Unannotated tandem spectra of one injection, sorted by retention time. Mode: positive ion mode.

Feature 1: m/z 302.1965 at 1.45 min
101.9578 (6), 102.0934 (25), 113.0539 (11), 123.0475 (9), 123.1182 (9), 158.1209 (11), 185.1032 (6), 207.0605 (10), 207.1352 (12), 226.1041 (6), 242.1280 (7), 248.0870 (11), 267.1620 (13), 267.1920 (9), 273.0583 (8), 284.9421 (8), 285.2704 (6), 302.1954 (100)

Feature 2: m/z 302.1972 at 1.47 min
85.0686 (6), 97.0667 (5), 102.0905 (6), 103.0951 (4), 105.0410 (4), 113.0581 (4), 123.1175 (4), 149.0974 (4), 149.1312 (5), 164.0790 (4), 171.9678 (4), 173.0598 (4), 229.1207 (5), 232.9385 (4), 263.1190 (4), 267.1635 (11), 276.0712 (5), 302.1953 (100)

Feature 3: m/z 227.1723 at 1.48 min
96.0821 (9), 103.0367 (7), 105.0327 (6), 109.0986 (11), 125.0959 (11), 127.1153 (11), 133.1003 (6), 146.0751 (7), 149.0596 (38), 151.0784 (6), 151.1129 (14), 191.0858 (6), 191.1494 (8), 195.0285 (6), 209.1528 (13), 209.1675 (15), 211.1287 (9), 227.1750 (100)

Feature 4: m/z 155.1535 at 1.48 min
95.0467 (9), 99.0789 (4), 118.9404 (4), 120.9797 (4), 121.0428 (4), 127.0721 (4), 127.1152 (4), 137.0559 (7), 155.1552 (100)

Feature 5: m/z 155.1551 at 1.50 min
80.0629 (5), 88.9344 (3), 99.0440 (7), 109.0670 (5), 109.0936 (2), 118.9406 (4), 119.0820 (4), 120.9827 (5), 135.9476 (5), 136.0766 (5), 136.9564 (6), 137.0621 (13), 155.1537 (100)

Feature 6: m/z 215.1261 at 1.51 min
95.0802 (7), 99.0778 (7), 123.1165 (6), 125.0916 (6), 135.0726 (11), 153.0921 (9), 155.0762 (14), 155.1042 (11), 163.0747 (24), 179.0742 (12), 189.1100 (10), 215.1261 (100)

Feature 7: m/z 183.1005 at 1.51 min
95.0515 (7), 97.0675 (5), 97.9706 (4), 107.0874 (7), 114.9562 (5), 132.0560 (4), 133.9523 (6), 137.0622 (5), 137.0973 (5), 147.0783 (5), 148.9783 (5), 159.9734 (5), 164.0785 (5), 165.0911 (11), 166.0832 (4), 167.0726 (7), 177.9753 (4), 183.0976 (100)

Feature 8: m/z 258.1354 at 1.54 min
89.0631 (7), 107.0827 (7), 113.0592 (6), 119.0836 (7), 136.0768 (5), 141.0885 (5), 155.1034 (6), 167.1059 (7), 173.1459 (5), 195.1331 (5), 199.0974 (5), 207.1003 (6), 220.2272 (5), 224.0876 (7), 225.1103 (5), 240.1253 (8), 241.1789 (5), 258.1317 (100)

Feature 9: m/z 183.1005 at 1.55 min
123.0426 (5), 123.0823 (6), 124.0834 (4), 137.0975 (7), 137.1287 (6), 139.0759 (6), 141.9600 (4), 151.0703 (5), 153.0518 (8), 159.9683 (12), 165.0911 (9), 166.0971 (5), 166.1201 (5), 167.0734 (4), 167.1120 (8), 172.0388 (5), 172.0852 (5), 183.0995 (100)

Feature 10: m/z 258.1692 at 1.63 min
89.0580 (4), 95.0851 (6), 117.0931 (4), 121.1003 (5), 122.0126 (4), 134.9972 (4), 141.0905 (5), 165.0832 (7), 172.0442 (5), 177.1610 (4), 179.0734 (8), 187.0609 (5), 225.1568 (5), 239.0308 (4), 239.0826 (7), 241.1872 (4), 243.1215 (4), 258.1705 (100)

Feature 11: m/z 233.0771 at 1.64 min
121.0676 (9), 121.1038 (7), 123.0804 (8), 157.1234 (6), 171.0955 (7), 171.1506 (6), 189.1161 (4), 197.0766 (7), 197.1253 (17), 199.0933 (7), 207.0545 (5), 214.1371 (7), 215.1451 (9), 216.0551 (7), 216.9456 (6), 217.1104 (13), 217.1435 (19), 233.0755 (100)

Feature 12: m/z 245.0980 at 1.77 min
83.0512 (4), 101.0584 (5), 102.9487 (4), 124.1138 (4), 135.0794 (3), 140.0800 (4), 140.1055 (4), 150.0302 (4), 163.0711 (5), 181.1223 (4), 187.0954 (3), 209.1481 (9), 210.1660 (4), 211.1324 (5), 217.1448 (3), 226.1188 (4), 227.1268 (4), 245.1002 (100)

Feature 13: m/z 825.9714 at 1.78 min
223.0955 (3), 245.8928 (5), 291.0963 (3), 337.9020 (4), 353.1032 (3), 357.9047 (4), 372.0297 (3), 469.9233 (5), 477.0093 (3), 525.0750 (3), 581.9360 (6), 582.8984 (3), 582.9487 (4), 583.9361 (3), 586.8636 (3), 693.9549 (10), 695.9366 (3), 825.9670 (100)

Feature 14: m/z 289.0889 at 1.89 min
86.1048 (3), 99.0799 (2), 123.0434 (10), 130.0868 (2), 139.0381 (12), 157.1299 (3), 165.0524 (2), 169.0497 (3), 175.0739 (2), 207.0663 (5), 207.1364 (2), 231.0793 (8), 253.0342 (2), 263.1729 (3), 271.1685 (2), 271.1868 (2), 287.1470 (4), 289.0891 (100)

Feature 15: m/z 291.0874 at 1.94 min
123.0450 (34), 124.0467 (6), 139.0393 (100), 140.0423 (9), 147.0434 (6), 157.1221 (9), 161.0594 (11), 165.0565 (14), 167.0727 (7), 169.0508 (8), 177.0521 (7), 193.1412 (6), 207.0646 (6), 237.1087 (6), 250.9430 (6), 289.0885 (27), 289.1222 (40), 291.0896 (60)

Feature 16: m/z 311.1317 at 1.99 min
103.0393 (100), 103.0781 (20), 117.0882 (40), 129.0937 (20), 147.0648 (19), 156.1379 (20), 215.1103 (19), 253.1020 (20), 265.1283 (90), 266.1348 (32), 292.2304 (20), 293.1480 (22), 293.1946 (27), 293.2227 (26), 294.1407 (19), 294.1811 (22), 295.1962 (25), 309.2079 (38)

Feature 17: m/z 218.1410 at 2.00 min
97.0634 (8), 97.1049 (7), 100.0432 (8), 118.0509 (8), 119.0829 (8), 125.0943 (6), 127.0751 (8), 160.1201 (7), 163.0806 (6), 181.0891 (12), 183.0073 (6), 183.1003 (100), 199.0962 (11), 201.0774 (6), 201.1135 (26), 201.1453 (11), 202.1161 (7), 218.1372 (12)

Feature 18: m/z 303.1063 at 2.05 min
113.0584 (5), 122.0343 (5), 137.0602 (27), 138.0611 (3), 138.0786 (3), 164.0780 (3), 167.0577 (4), 173.0553 (3), 181.0810 (3), 212.1313 (3), 217.0733 (3), 241.0892 (3), 256.0222 (3), 260.0207 (3), 269.2238 (3), 285.2740 (6), 301.1601 (7), 303.1065 (100)

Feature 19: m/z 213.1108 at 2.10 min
107.0732 (6), 116.0039 (7), 116.0739 (12), 129.0521 (10), 133.0645 (8), 137.0927 (9), 150.0678 (7), 152.0737 (10), 155.0699 (6), 166.1579 (9), 167.1060 (8), 167.1382 (7), 177.0931 (12), 179.0688 (7), 195.1234 (16), 195.1847 (9), 196.0677 (8), 213.1090 (100)

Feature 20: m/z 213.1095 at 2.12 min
104.0721 (7), 106.0671 (8), 125.0986 (8), 126.0669 (10), 137.0603 (7), 149.1013 (5), 149.9874 (5), 151.0725 (7), 155.0675 (6), 161.0205 (8), 166.1312 (10), 177.0883 (5), 186.1175 (7), 189.0177 (10), 195.0971 (11), 195.1496 (5), 196.1023 (7), 213.1093 (100)

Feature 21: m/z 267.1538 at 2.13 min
87.0434 (12), 103.0408 (100), 110.0688 (12), 117.0894 (12), 133.1001 (11), 135.0831 (11), 147.0641 (21), 161.0828 (11), 165.0866 (12), 186.1367 (16), 190.0993 (13), 207.1022 (14), 209.1102 (26), 210.1167 (15), 233.1031 (56), 249.1647 (15), 251.1212 (50), 251.1865 (17)

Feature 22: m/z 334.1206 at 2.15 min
105.0331 (6), 137.0602 (8), 149.0597 (93), 150.0633 (21), 151.0709 (4), 167.0702 (8), 182.0700 (4), 215.0725 (3), 217.0995 (5), 249.1040 (4), 275.1092 (80), 276.1137 (10), 277.1092 (3), 287.1188 (5), 315.1150 (11), 317.1197 (5), 332.2116 (4), 334.1187 (100)

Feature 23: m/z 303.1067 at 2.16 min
94.0421 (2), 137.0618 (17), 137.0889 (2), 138.0656 (3), 150.0661 (1), 159.0788 (2), 175.0268 (1), 195.0493 (2), 200.1512 (2), 227.0678 (1), 231.0840 (3), 245.1055 (3), 249.1471 (2), 258.1338 (2), 284.1501 (2), 284.1812 (4), 287.1409 (2), 303.1049 (100)

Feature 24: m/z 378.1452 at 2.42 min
261.1306 (8), 319.1359 (100), 320.1390 (11), 378.1447 (84)

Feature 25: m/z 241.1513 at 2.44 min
86.0884 (3), 102.0928 (3), 123.0950 (3), 127.0556 (3), 141.0898 (3), 161.0962 (4), 164.0822 (2), 181.1259 (3), 185.0416 (4), 187.0803 (3), 202.0995 (4), 205.0808 (3), 205.1994 (3), 217.1174 (3), 222.0901 (3), 223.1686 (3), 226.1354 (2), 241.1541 (100)

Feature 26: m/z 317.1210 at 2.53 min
91.0534 (2), 95.0903 (2), 102.0902 (2), 105.0302 (2), 149.0584 (32), 149.0874 (2), 175.0810 (2), 179.1035 (2), 189.0951 (2), 195.0667 (3), 226.1548 (2), 245.1013 (18), 246.1038 (3), 259.1126 (4), 289.0588 (3), 298.1657 (3), 315.1787 (3), 317.1205 (100)

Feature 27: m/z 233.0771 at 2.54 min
120.0883 (7), 122.0935 (8), 135.0821 (8), 151.0746 (9), 175.0989 (4), 180.1084 (7), 187.0914 (8), 199.1306 (5), 215.0659 (6), 215.1288 (7), 215.9771 (7), 223.0481 (6), 233.0802 (100)

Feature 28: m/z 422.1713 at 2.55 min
305.1548 (12), 363.1623 (100), 364.1660 (14), 422.1734 (85)

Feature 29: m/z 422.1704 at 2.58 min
305.1555 (15), 363.1622 (100), 364.1639 (14), 422.1717 (100)

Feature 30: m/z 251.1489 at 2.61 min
91.0530 (11), 102.0951 (10), 115.1043 (9), 117.0559 (89), 117.0914 (100), 117.1187 (9), 118.0611 (17), 118.0971 (9), 152.1106 (9), 159.0947 (11), 161.1200 (19), 175.0947 (31), 175.1327 (15), 182.1509 (9), 205.0551 (10), 217.1102 (15), 233.0739 (19), 235.0915 (14)

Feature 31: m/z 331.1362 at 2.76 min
105.0324 (2), 131.0779 (1), 149.0611 (35), 150.0649 (2), 150.1050 (1), 163.0792 (1), 174.0607 (2), 179.0323 (1), 203.1420 (1), 249.1486 (1), 273.1298 (4), 295.1287 (1), 313.1245 (5), 315.1280 (1), 329.1347 (1), 329.1883 (1), 329.2085 (1), 331.1360 (100)

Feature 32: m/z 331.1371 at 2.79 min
105.0330 (7), 137.0597 (4), 149.0596 (100), 150.0612 (6), 211.0704 (7), 231.0770 (4), 235.0769 (3), 237.0866 (3), 259.1131 (3), 273.1300 (3), 277.1221 (7), 287.1265 (4), 295.1341 (4), 313.1476 (4), 315.1203 (4), 329.1881 (5), 329.2150 (4), 331.1349 (54)

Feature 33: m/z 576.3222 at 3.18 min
103.0396 (22), 104.0430 (4), 133.0850 (9), 147.0676 (6), 177.1120 (6), 181.0511 (2), 191.0927 (5), 235.1177 (3), 305.1582 (2), 337.1099 (2), 429.2296 (3), 473.2565 (3), 483.2850 (4), 495.2824 (3), 513.2849 (13), 514.2879 (2), 560.3004 (2), 576.3224 (100)

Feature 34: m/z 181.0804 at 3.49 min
95.0459 (15), 95.0636 (17), 100.0771 (16), 121.1125 (17), 123.0805 (30), 125.0234 (15), 125.0562 (31), 136.0823 (15), 137.0951 (13), 140.0386 (25), 145.0660 (24), 154.0743 (72), 156.1381 (30), 163.0735 (28), 163.1129 (80), 163.9723 (17), 167.0186 (15), 181.0831 (100)

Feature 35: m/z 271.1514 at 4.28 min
117.0025 (3), 133.0996 (3), 137.0570 (5), 149.0562 (3), 167.1040 (3), 170.1270 (4), 171.0914 (4), 177.1253 (3), 182.1555 (3), 183.0807 (3), 195.0463 (3), 196.1349 (3), 197.1218 (3), 237.1128 (3), 240.1027 (3), 255.2243 (5), 269.2158 (3), 271.1496 (100)

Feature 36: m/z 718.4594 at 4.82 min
89.0637 (2), 99.0791 (2), 103.0401 (2), 115.0752 (3), 117.0902 (4), 133.0837 (3), 147.0663 (1), 157.1231 (10), 175.1312 (3), 215.1643 (1), 233.1746 (2), 251.1496 (1), 349.2564 (2), 429.2339 (2), 469.2786 (2), 545.3187 (2), 701.4070 (1), 718.4563 (100)

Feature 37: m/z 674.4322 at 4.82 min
103.0375 (10), 115.0783 (5), 117.0896 (7), 131.0720 (5), 133.0847 (8), 147.1019 (6), 157.1216 (15), 175.1335 (8), 233.1830 (9), 291.2153 (5), 295.1041 (8), 297.1521 (7), 308.7052 (5), 337.1089 (6), 671.3253 (6), 671.3602 (9), 672.3260 (6), 674.4332 (100)

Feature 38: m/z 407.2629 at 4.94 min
99.0807 (29), 115.0766 (10), 117.0558 (10), 118.0565 (3), 135.0812 (3), 157.1217 (100), 158.1258 (18), 163.1483 (3), 175.1335 (5), 191.1261 (3), 215.1636 (22), 231.1357 (4), 248.1380 (3), 251.1467 (9), 273.2484 (4), 307.1633 (4), 405.2353 (7), 405.2657 (5)

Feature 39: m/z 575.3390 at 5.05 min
117.0914 (2), 131.0712 (3), 133.0845 (1), 175.1356 (1), 189.1106 (1), 247.1537 (1), 265.1629 (1), 313.1169 (1), 371.1227 (1), 503.3188 (45), 504.3212 (13), 505.3337 (8), 506.3359 (2), 555.3723 (2), 556.3781 (1), 572.3917 (3), 573.3980 (1), 575.3395 (100)

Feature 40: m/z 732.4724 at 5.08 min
99.0795 (4), 103.0391 (4), 115.0770 (5), 117.0555 (3), 117.0929 (7), 118.0935 (2), 133.0869 (3), 147.0634 (2), 157.1218 (18), 175.1304 (4), 191.1312 (2), 215.1674 (2), 233.1757 (5), 501.2886 (2), 679.4225 (3), 729.3438 (2), 729.8705 (3), 732.4728 (100)

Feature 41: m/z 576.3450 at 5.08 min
117.0910 (9), 131.0706 (6), 175.0975 (5), 175.1349 (6), 337.1123 (9), 371.2357 (5), 387.1959 (9), 401.2171 (11), 445.2769 (7), 503.3196 (100), 504.3240 (31), 505.3357 (42), 506.3440 (5), 539.2813 (10), 557.2900 (7), 558.2900 (6), 573.3254 (5), 576.3409 (79)

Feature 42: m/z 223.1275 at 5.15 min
115.0765 (6), 119.0841 (4), 123.0780 (5), 147.9438 (2), 154.0755 (4), 165.0511 (4), 165.0884 (4), 167.1086 (5), 173.0473 (5), 173.0818 (6), 179.9863 (6), 189.1319 (4), 202.1026 (82), 204.0641 (3), 205.1153 (4), 205.1487 (5), 207.1225 (7), 223.1265 (100)

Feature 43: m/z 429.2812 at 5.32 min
97.0642 (1), 117.0911 (2), 119.0857 (2), 133.0645 (4), 175.1318 (1), 177.1152 (1), 275.1242 (1), 297.1332 (1), 310.1610 (1), 364.7091 (1), 385.2178 (4), 386.2299 (1), 387.2375 (5), 388.2384 (1), 389.2455 (1), 409.3073 (1), 427.2661 (46), 429.2812 (100)

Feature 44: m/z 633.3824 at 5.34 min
117.0556 (1), 117.0901 (3), 131.0704 (5), 175.1340 (1), 189.1115 (2), 295.1090 (2), 329.1935 (1), 337.1137 (1), 357.1432 (3), 503.3210 (1), 504.3257 (1), 561.3592 (66), 562.3641 (19), 563.3751 (15), 564.3788 (3), 630.4389 (3), 631.4481 (2), 633.3808 (100)

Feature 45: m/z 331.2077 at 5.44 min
85.0506 (2), 99.0805 (2), 105.0364 (4), 106.0782 (2), 111.0801 (4), 142.0457 (2), 149.0596 (59), 153.0917 (3), 167.1031 (2), 171.1032 (2), 175.1513 (2), 271.2170 (2), 277.2116 (4), 295.2238 (7), 315.0281 (2), 329.1859 (3), 329.2191 (2), 331.2079 (100)

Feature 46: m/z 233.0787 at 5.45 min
98.1055 (9), 125.0343 (8), 172.1153 (8), 175.9388 (12), 195.0814 (3), 206.0362 (10), 215.0987 (7), 215.1628 (8), 217.1125 (9), 217.1804 (5), 233.0767 (100)

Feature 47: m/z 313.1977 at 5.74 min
97.1323 (1), 105.0344 (11), 106.0381 (2), 149.0592 (100), 149.0967 (4), 149.1228 (2), 169.1222 (1), 211.1765 (2), 227.8383 (1), 249.2160 (1), 271.1535 (4), 277.2198 (1), 279.2305 (2), 295.2235 (3), 297.2096 (2), 311.2572 (2), 311.3047 (1), 313.1986 (76)

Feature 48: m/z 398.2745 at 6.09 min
81.0313 (22), 99.0810 (9), 108.0851 (6), 115.0771 (5), 117.0914 (54), 157.1217 (5), 175.1321 (33), 176.1372 (9), 186.1250 (8), 215.1434 (6), 233.1749 (21), 234.1782 (5), 291.2192 (14), 296.2954 (100), 297.2990 (17), 313.1960 (7), 331.2136 (5), 389.2509 (8)

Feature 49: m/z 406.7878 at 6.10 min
99.0794 (12), 115.0747 (8), 117.0901 (100), 157.1204 (10), 175.1341 (60), 176.1385 (11), 186.1227 (27), 203.1084 (12), 215.1414 (13), 233.1744 (31), 291.2133 (10), 310.1906 (11), 313.1994 (16), 331.2213 (11), 371.2423 (23), 377.2336 (9), 389.2527 (20), 405.2218 (13)

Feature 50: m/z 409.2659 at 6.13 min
99.0833 (6), 115.0762 (9), 117.0913 (26), 133.0887 (5), 157.1219 (12), 173.1519 (6), 175.1321 (12), 186.1244 (4), 207.1223 (5), 233.1739 (6), 291.2143 (5), 311.1786 (5), 355.2373 (6), 371.2471 (5), 393.2838 (6), 406.7527 (6), 407.1857 (12), 409.2629 (100)

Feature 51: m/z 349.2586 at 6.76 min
97.0674 (11), 99.0807 (66), 115.0752 (32), 117.0913 (82), 118.0949 (20), 157.1258 (51), 175.1312 (100), 215.1595 (11), 233.1730 (77), 234.1727 (13), 259.1440 (9), 286.2632 (9), 291.0820 (9), 291.2282 (9), 292.2061 (10), 331.1831 (10), 331.3055 (14), 347.2003 (17)

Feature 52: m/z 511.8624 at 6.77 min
81.0310 (7), 117.0548 (100), 117.0908 (33), 118.0583 (3), 131.0700 (3), 133.0865 (4), 135.0646 (4), 135.1015 (3), 175.0960 (18), 175.1331 (23), 186.1068 (7), 215.1289 (4), 233.1364 (14), 233.1741 (17), 291.1808 (6), 291.2159 (9), 407.2921 (3), 510.3294 (3)

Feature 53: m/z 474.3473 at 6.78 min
99.0809 (5), 101.0959 (3), 108.0852 (2), 115.0763 (6), 117.0911 (100), 118.0942 (7), 135.1026 (3), 146.1104 (5), 157.1236 (3), 175.1327 (74), 176.1349 (7), 204.1527 (9), 233.1747 (35), 234.1783 (6), 291.2181 (12), 309.2273 (3), 349.2585 (7), 407.2982 (3)

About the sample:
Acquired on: maXis
Run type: blank
Data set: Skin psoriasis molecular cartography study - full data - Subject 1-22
